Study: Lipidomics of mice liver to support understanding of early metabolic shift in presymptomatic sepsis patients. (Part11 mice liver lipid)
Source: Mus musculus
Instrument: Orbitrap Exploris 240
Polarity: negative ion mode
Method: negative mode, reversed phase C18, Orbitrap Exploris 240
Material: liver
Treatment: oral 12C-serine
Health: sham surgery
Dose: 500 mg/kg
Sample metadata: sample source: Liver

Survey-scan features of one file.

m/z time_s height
1068.510 583 1.3e5
833.600 583 1.2e5
976.522 583 1.0e5
1043.514 583 9.2e4
1071.516 583 8.4e4
1172.466 583 6.6e4
1004.458 583 5.1e4
1100.534 583 4.7e4
989.487 584 1.5e5
1113.505 584 8.2e4
982.537 584 8.0e4
1074.525 584 7.6e4
1189.518 584 7.3e4
1118.442 584 6.9e4
1104.476 584 6.1e4
996.518 585 1.1e5
1007.546 585 1.0e5
910.483 585 9.1e4
914.549 585 1.5e5
1182.494 585 1.4e5
1056.472 585 1.0e5
522.195 585 7.9e4
978.460 585 6.3e4
875.510 586 9.2e4
362.934 586 5.2e4
1251.483 586 5.0e4
299.919 587 5.4e4
1126.474 587 5.0e4
1034.480 587 5.4e4
1058.488 588 8.7e4
981.539 588 6.6e4
1078.552 588 6.4e4
873.570 588 5.2e4
884.541 589 8.4e4
1110.498 589 7.2e4
366.911 589 5.5e4
504.135 589 9.9e4
514.164 589 4.8e4
870.579 590 7.4e4
690.508 590 6.8e4
348.984 590 6.5e4
297.003 590 6.2e4
215.868 591 2.1e5
1010.566 591 9.4e4
872.565 591 9.0e4
231.918 591 8.0e4
246.965 591 6.1e4
946.512 591 5.9e4
948.594 591 2.2e5
502.138 591 1.5e5
261.892 593 1.4e5
229.920 593 1.1e5
263.889 593 9.5e4
492.109 593 8.6e4
226.966 593 7.8e4
726.307 593 5.6e4
725.442 593 5.0e4
418.894 593 4.9e4
494.106 593 8.6e4
221.889 593 5.5e4
223.839 593 5.3e4
255.822 594 1.3e5
576.863 594 7.1e4
638.834 594 6.5e4
218.817 594 5.4e4
220.814 594 5.0e4
724.310 594 4.9e4
299.866 594 4.8e4
205.840 595 2.0e5
310.931 595 1.7e5
378.918 595 1.3e5
310.870 595 5.3e4
440.889 595 2.2e5
372.901 595 1.7e5
294.885 595 1.0e5
232.915 595 6.5e4
368.889 595 4.9e4
502.859 596 1.1e5
508.876 596 1.1e5
248.900 596 1.1e5
570.846 596 1.0e5
257.819 597 1.2e5
321.904 597 7.7e4
209.834 597 6.5e4
446.906 597 5.6e4
892.607 597 4.9e4
207.837 597 2.2e5
217.866 597 1.1e5
303.939 597 6.6e4
297.869 597 5.0e4
219.892 597 5.0e4
434.872 598 1.1e5
274.960 598 9.0e4
308.908 598 8.7e4
342.051 598 7.1e4
322.887 598 6.2e4
295.043 599 4.9e4
211.949 599 8.7e4
748.528 600 7.6e4
204.974 601 2.3e5
